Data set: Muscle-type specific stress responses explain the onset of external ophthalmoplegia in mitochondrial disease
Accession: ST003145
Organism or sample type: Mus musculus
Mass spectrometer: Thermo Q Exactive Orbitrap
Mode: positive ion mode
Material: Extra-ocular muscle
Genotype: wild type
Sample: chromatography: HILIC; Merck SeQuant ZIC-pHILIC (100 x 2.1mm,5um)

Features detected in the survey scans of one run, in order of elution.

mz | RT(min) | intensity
338.232 | 2.40 | 6.3e5
236.164 | 2.40 | 5.8e5
314.232 | 2.40 | 5.7e5
296.186 | 2.40 | 5.0e5
340.233 | 2.40 | 4.9e5
334.223 | 2.40 | 4.8e5
121.101 | 2.40 | 4.7e5
339.193 | 2.40 | 4.4e5
322.211 | 2.40 | 3.1e5
230.175 | 2.42 | 1.9e6
360.238 | 2.42 | 1.6e6
526.293 | 2.42 | 1.3e6
262.165 | 2.42 | 1.0e6
278.248 | 2.42 | 9.4e5
101.060 | 2.42 | 9.4e5
245.138 | 2.42 | 9.1e5
276.217 | 2.42 | 9.0e5
480.353 | 2.42 | 8.6e5
320.207 | 2.42 | 8.3e5
288.181 | 2.42 | 8.1e5
281.174 | 2.42 | 7.9e5
280.175 | 2.42 | 7.7e5
301.248 | 2.42 | 5.8e5
251.164 | 2.42 | 5.7e5
362.181 | 2.42 | 5.4e5
362.217 | 2.42 | 5.4e5
250.165 | 2.42 | 5.3e5
163.075 | 2.42 | 5.2e5
423.274 | 2.42 | 5.2e5
320.222 | 2.42 | 5.2e5
336.247 | 2.42 | 5.1e5
175.148 | 2.42 | 4.9e5
463.326 | 2.42 | 4.9e5
362.253 | 2.42 | 4.8e5
352.223 | 2.42 | 4.8e5
235.133 | 2.42 | 4.6e5
256.227 | 2.42 | 3.5e5
233.138 | 2.44 | 1.8e6
248.149 | 2.44 | 1.6e6
259.154 | 2.44 | 1.5e6
267.159 | 2.44 | 1.3e6
234.170 | 2.44 | 1.1e6
244.227 | 2.44 | 1.1e6
265.196 | 2.44 | 1.0e6
334.186 | 2.44 | 9.3e5
294.191 | 2.44 | 9.2e5
247.154 | 2.44 | 8.9e5
201.149 | 2.44 | 8.8e5
215.164 | 2.44 | 8.3e5
213.185 | 2.44 | 7.9e5
253.143 | 2.44 | 7.8e5
249.170 | 2.44 | 7.6e5
135.117 | 2.44 | 7.4e5
332.207 | 2.44 | 7.4e5
277.165 | 2.44 | 7.3e5
207.138 | 2.44 | 6.6e5
163.112 | 2.44 | 6.5e5
259.190 | 2.44 | 6.4e5
262.201 | 2.44 | 6.4e5
320.171 | 2.44 | 6.3e5
256.154 | 2.44 | 6.0e5
464.314 | 2.44 | 5.7e5
139.112 | 2.44 | 5.7e5
390.248 | 2.44 | 5.3e5
287.185 | 2.44 | 5.3e5
329.005 | 2.44 | 5.2e5
179.143 | 2.44 | 4.9e5
290.233 | 2.44 | 4.4e5
256.263 | 2.44 | 4.3e5
283.154 | 2.44 | 4.2e5
366.212 | 2.46 | 2.0e6
213.112 | 2.46 | 1.8e6
480.308 | 2.46 | 1.7e6
249.148 | 2.46 | 1.6e6
183.138 | 2.46 | 1.4e6
197.154 | 2.46 | 1.1e6
229.107 | 2.46 | 9.4e5
219.174 | 2.46 | 9.4e5
231.159 | 2.46 | 9.0e5
192.115 | 2.46 | 9.0e5
269.175 | 2.46 | 8.9e5
306.206 | 2.46 | 8.9e5
217.143 | 2.46 | 8.4e5
244.154 | 2.46 | 8.1e5
418.280 | 2.46 | 7.4e5
203.128 | 2.46 | 7.4e5
224.186 | 2.46 | 7.3e5
235.169 | 2.46 | 6.9e5
608.385 | 2.46 | 6.4e5
149.096 | 2.46 | 6.1e5
331.175 | 2.46 | 5.8e5
531.310 | 2.46 | 5.4e5
221.154 | 2.46 | 5.4e5
261.170 | 2.46 | 5.3e5
478.293 | 2.46 | 5.0e5
266.175 | 2.46 | 4.9e5
284.186 | 2.46 | 4.7e5
652.411 | 2.46 | 4.5e5
263.149 | 2.46 | 4.4e5
113.096 | 2.46 | 4.3e5
191.143 | 2.46 | 4.2e5
278.196 | 2.46 | 4.0e5
246.170 | 2.48 | 1.9e6
252.159 | 2.48 | 1.4e6
304.175 | 2.48 | 1.2e6
278.186 | 2.48 | 1.0e6
223.133 | 2.48 | 7.9e5
200.201 | 2.48 | 5.6e5
266.196 | 2.48 | 5.5e5
242.211 | 2.48 | 4.5e5
147.117 | 2.48 | 4.2e5
275.149 | 2.48 | 4.2e5
163.148 | 2.48 | 4.0e5
390.212 | 2.48 | 3.7e5
211.169 | 2.50 | 1.7e6
238.165 | 2.50 | 1.7e6
153.091 | 2.50 | 1.4e6
207.159 | 2.50 | 1.2e6
239.128 | 2.50 | 1.1e6
230.139 | 2.50 | 1.1e6
214.180 | 2.50 | 9.7e5
274.165 | 2.50 | 9.4e5
332.170 | 2.50 | 8.8e5
349.185 | 2.50 | 8.7e5
520.275 | 2.50 | 7.4e5
135.080 | 2.50 | 7.0e5
282.191 | 2.50 | 6.6e5
293.190 | 2.50 | 5.7e5
245.175 | 2.50 | 5.4e5
221.117 | 2.50 | 4.0e5
211.133 | 2.52 | 2.0e6
520.332 | 2.52 | 1.4e6
325.248 | 2.52 | 1.2e6
209.117 | 2.52 | 9.9e5
301.164 | 2.52 | 9.3e5
564.359 | 2.52 | 8.1e5
219.123 | 2.52 | 7.8e5
242.175 | 2.52 | 7.5e5
330.227 | 2.52 | 7.3e5
199.169 | 2.52 | 6.1e5
350.217 | 2.52 | 6.0e5
222.143 | 2.52 | 5.9e5
87.080 | 2.52 | 4.4e5
271.178 | 2.52 | 4.3e5
181.159 | 2.52 | 3.6e5
127.075 | 2.52 | 3.3e5
167.143 | 2.52 | 3.1e5
187.133 | 2.54 | 1.3e6
198.185 | 2.54 | 1.3e6
248.186 | 2.54 | 1.3e6
290.160 | 2.54 | 9.8e5
210.126 | 2.54 | 7.8e5
222.149 | 2.54 | 7.1e5
319.259 | 2.54 | 7.0e5
352.197 | 2.54 | 6.7e5
231.138 | 2.54 | 6.7e5
301.216 | 2.54 | 6.0e5
298.186 | 2.54 | 5.4e5
276.144 | 2.54 | 4.9e5
304.285 | 2.54 | 4.9e5
118.065 | 2.54 | 4.4e5
97.040 | 2.54 | 4.3e5
123.117 | 2.54 | 3.8e5
131.086 | 2.54 | 3.3e5
476.307 | 2.56 | 1.8e6
268.212 | 2.56 | 1.4e6
264.180 | 2.56 | 1.0e6
133.101 | 2.56 | 8.4e5
193.122 | 2.56 | 6.5e5
284.170 | 2.56 | 6.2e5
204.159 | 2.56 | 5.7e5
300.181 | 2.56 | 5.6e5
127.112 | 2.56 | 5.4e5
318.300 | 2.56 | 4.8e5
303.232 | 2.56 | 4.6e5
184.170 | 2.56 | 4.2e5
289.164 | 2.56 | 4.1e5
177.149 | 2.56 | 4.0e5
220.146 | 2.58 | 1.5e6
262.074 | 2.58 | 1.3e6
280.167 | 2.58 | 1.2e6
208.154 | 2.58 | 6.2e5
151.112 | 2.58 | 5.6e5
210.185 | 2.58 | 5.0e5
281.196 | 2.58 | 4.1e5
202.107 | 2.60 | 2.0e6
234.134 | 2.60 | 1.9e6
237.170 | 2.60 | 1.7e6
169.122 | 2.60 | 1.5e6
139.075 | 2.60 | 1.4e6
191.128 | 2.60 | 1.2e6
270.191 | 2.60 | 1.1e6
243.123 | 2.60 | 6.7e5
195.102 | 2.60 | 5.7e5
257.222 | 2.60 | 5.1e5
270.218 | 2.62 | 1.9e6
197.117 | 2.62 | 1.9e6
336.202 | 2.62 | 1.6e6
232.154 | 2.62 | 1.5e6
227.212 | 2.62 | 1.4e6
265.165 | 2.62 | 1.3e6
200.165 | 2.62 | 1.3e6
240.144 | 2.62 | 1.3e6
207.102 | 2.62 | 1.1e6
165.127 | 2.62 | 1.1e6
343.186 | 2.62 | 9.3e5
185.081 | 2.62 | 9.3e5
149.117 | 2.62 | 8.4e5
258.279 | 2.62 | 7.4e5
490.286 | 2.62 | 6.4e5
311.233 | 2.62 | 6.4e5
208.133 | 2.62 | 6.3e5
185.154 | 2.62 | 5.7e5
314.217 | 2.62 | 5.6e5
237.133 | 2.62 | 5.3e5
343.259 | 2.62 | 5.2e5
289.257 | 2.62 | 4.9e5
180.138 | 2.62 | 4.7e5
338.181 | 2.62 | 4.4e5
87.044 | 2.62 | 4.1e5
288.094 | 2.62 | 3.9e5
380.192 | 2.62 | 3.6e5
217.191 | 2.62 | 3.3e5
157.086 | 2.63 | 1.8e6
171.149 | 2.63 | 1.3e6
225.112 | 2.63 | 9.8e5
226.165 | 2.63 | 8.6e5
210.113 | 2.63 | 6.8e5
516.299 | 2.63 | 4.4e5
267.180 | 2.63 | 4.1e5
159.117 | 2.63 | 3.9e5
338.269 | 2.63 | 3.8e5
286.165 | 2.63 | 3.6e5
168.110 | 2.63 | 3.3e5
292.175 | 2.65 | 2.1e6
254.160 | 2.65 | 1.5e6
186.149 | 2.65 | 1.1e6
189.112 | 2.65 | 7.8e5
284.207 | 2.65 | 3.3e5
288.290 | 2.65 | 3.1e5
117.091 | 2.67 | 1.4e6
268.175 | 2.67 | 1.0e6
252.144 | 2.67 | 1.0e6
179.107 | 2.67 | 7.6e5
171.138 | 2.67 | 6.4e5
231.170 | 2.67 | 5.0e5
176.107 | 2.67 | 3.7e5
115.075 | 2.67 | 3.5e5
172.170 | 2.67 | 3.0e5
223.154 | 2.69 | 1.7e6
196.118 | 2.69 | 1.5e6
173.117 | 2.69 | 1.5e6
179.091 | 2.69 | 1.1e6
327.201 | 2.69 | 8.0e5
175.133 | 2.69 | 6.8e5
182.154 | 2.69 | 5.8e5
370.295 | 2.69 | 5.6e5
278.160 | 2.69 | 5.1e5
410.239 | 2.69 | 4.6e5
297.217 | 2.69 | 3.9e5
226.144 | 2.69 | 3.9e5
214.144 | 2.69 | 3.8e5
221.190 | 2.69 | 3.2e5
292.212 | 2.71 | 1.4e6
59.049 | 2.71 | 1.4e6
446.259 | 2.71 | 9.9e5
322.186 | 2.71 | 9.1e5
109.101 | 2.71 | 8.8e5
196.097 | 2.71 | 8.1e5
253.164 | 2.71 | 6.8e5
150.091 | 2.71 | 5.5e5
103.075 | 2.71 | 4.2e5
231.251 | 2.71 | 3.1e5
159.121 | 2.71 | 3.0e5
137.096 | 2.73 | 1.5e6
275.277 | 2.73 | 1.4e6
210.134 | 2.73 | 9.8e5
368.279 | 2.73 | 8.9e5
350.181 | 2.73 | 6.8e5
260.149 | 2.73 | 6.4e5
329.243 | 2.73 | 5.4e5
314.181 | 2.73 | 4.5e5
188.092 | 2.73 | 4.3e5
153.102 | 2.73 | 4.1e5
219.142 | 2.73 | 4.0e5
162.091 | 2.73 | 3.9e5
218.175 | 2.73 | 3.7e5
333.154 | 2.73 | 3.5e5
232.112 | 2.73 | 3.1e5
182.139 | 2.75 | 1.3e6
146.118 | 2.75 | 9.4e5
343.295 | 2.75 | 6.3e5
203.091 | 2.75 | 4.7e5
170.154 | 2.75 | 4.2e5
164.107 | 2.75 | 4.1e5
250.165 | 2.75 | 3.8e5
60.045 | 2.75 | 3.4e5
114.066 | 2.77 | 1.5e6
140.107 | 2.77 | 8.6e5
129.127 | 2.77 | 8.0e5
194.118 | 2.77 | 6.7e5
160.097 | 2.77 | 5.7e5
58.065 | 2.77 | 4.5e5
179.070 | 2.77 | 4.4e5
97.065 | 2.77 | 4.4e5
170.081 | 2.77 | 4.3e5
401.177 | 2.77 | 3.6e5
372.178 | 2.77 | 3.5e5
123.055 | 2.77 | 3.5e5
222.113 | 2.77 | 3.5e5
261.133 | 2.77 | 3.4e5
317.207 | 2.77 | 2.6e5
152.107 | 2.79 | 1.3e6
179.128 | 2.79 | 1.3e6
402.233 | 2.79 | 1.2e6
342.264 | 2.79 | 1.1e6
130.123 | 2.79 | 9.5e5
190.144 | 2.79 | 9.0e5
308.170 | 2.79 | 6.9e5
158.154 | 2.79 | 5.9e5
211.144 | 2.79 | 5.8e5
222.134 | 2.79 | 5.2e5
99.080 | 2.79 | 3.9e5
315.228 | 2.79 | 3.7e5
57.070 | 2.79 | 3.2e5
324.201 | 2.79 | 3.2e5
248.141 | 2.81 | 1.2e6
198.149 | 2.81 | 1.1e6
159.102 | 2.81 | 1.1e6
180.102 | 2.81 | 9.2e5
156.102 | 2.81 | 8.3e5
211.096 | 2.81 | 6.8e5
157.122 | 2.81 | 6.5e5
221.671 | 2.81 | 4.4e5
168.110 | 2.81 | 3.8e5
148.076 | 2.81 | 3.8e5
412.305 | 2.81 | 3.4e5
242.139 | 2.81 | 3.0e5
356.183 | 2.83 | 2.0e6
152.084 | 2.83 | 1.7e6
386.290 | 2.83 | 1.1e6
143.107 | 2.83 | 9.9e5
238.157 | 2.83 | 9.4e5
73.065 | 2.83 | 9.3e5
238.144 | 2.83 | 7.8e5
91.075 | 2.83 | 7.6e5
296.170 | 2.83 | 7.1e5
235.118 | 2.83 | 6.8e5
361.197 | 2.83 | 5.8e5
175.146 | 2.83 | 5.8e5
196.154 | 2.83 | 5.7e5
217.154 | 2.83 | 5.4e5
141.066 | 2.83 | 5.1e5
143.070 | 2.83 | 5.1e5
154.081 | 2.83 | 4.8e5
124.087 | 2.83 | 4.6e5
199.108 | 2.83 | 4.6e5
307.175 | 2.83 | 4.1e5
154.123 | 2.83 | 3.4e5
176.153 | 2.83 | 3.4e5
199.123 | 2.83 | 3.2e5
358.207 | 2.85 | 1.9e6
138.091 | 2.85 | 1.9e6
426.321 | 2.85 | 1.9e6
384.274 | 2.85 | 1.1e6
314.232 | 2.85 | 9.4e5
182.118 | 2.85 | 6.2e5
236.149 | 2.85 | 6.1e5
264.144 | 2.85 | 4.8e5
254.115 | 2.85 | 4.5e5
196.133 | 2.85 | 4.5e5
205.107 | 2.85 | 4.4e5
208.097 | 2.85 | 4.1e5
218.102 | 2.85 | 3.9e5
318.227 | 2.85 | 3.8e5
126.091 | 2.85 | 3.7e5
253.155 | 2.85 | 3.6e5
153.127 | 2.85 | 3.2e5
228.123 | 2.85 | 2.8e5
177.112 | 2.87 | 2.1e6
89.060 | 2.87 | 1.9e6
314.181 | 2.87 | 1.9e6
127.075 | 2.87 | 1.7e6
160.133 | 2.87 | 1.5e6
166.086 | 2.87 | 1.5e6
290.232 | 2.87 | 1.4e6
221.170 | 2.87 | 1.3e6
193.157 | 2.87 | 1.3e6
253.128 | 2.87 | 1.3e6
200.128 | 2.87 | 1.2e6
548.202 | 2.87 | 1.2e6
215.139 | 2.87 | 1.2e6
81.070 | 2.87 | 1.1e6
224.149 | 2.87 | 1.1e6
229.155 | 2.87 | 1.1e6
332.243 | 2.87 | 1.1e6
137.060 | 2.87 | 9.9e5
123.080 | 2.87 | 9.3e5
360.274 | 2.87 | 9.0e5
358.258 | 2.87 | 8.9e5
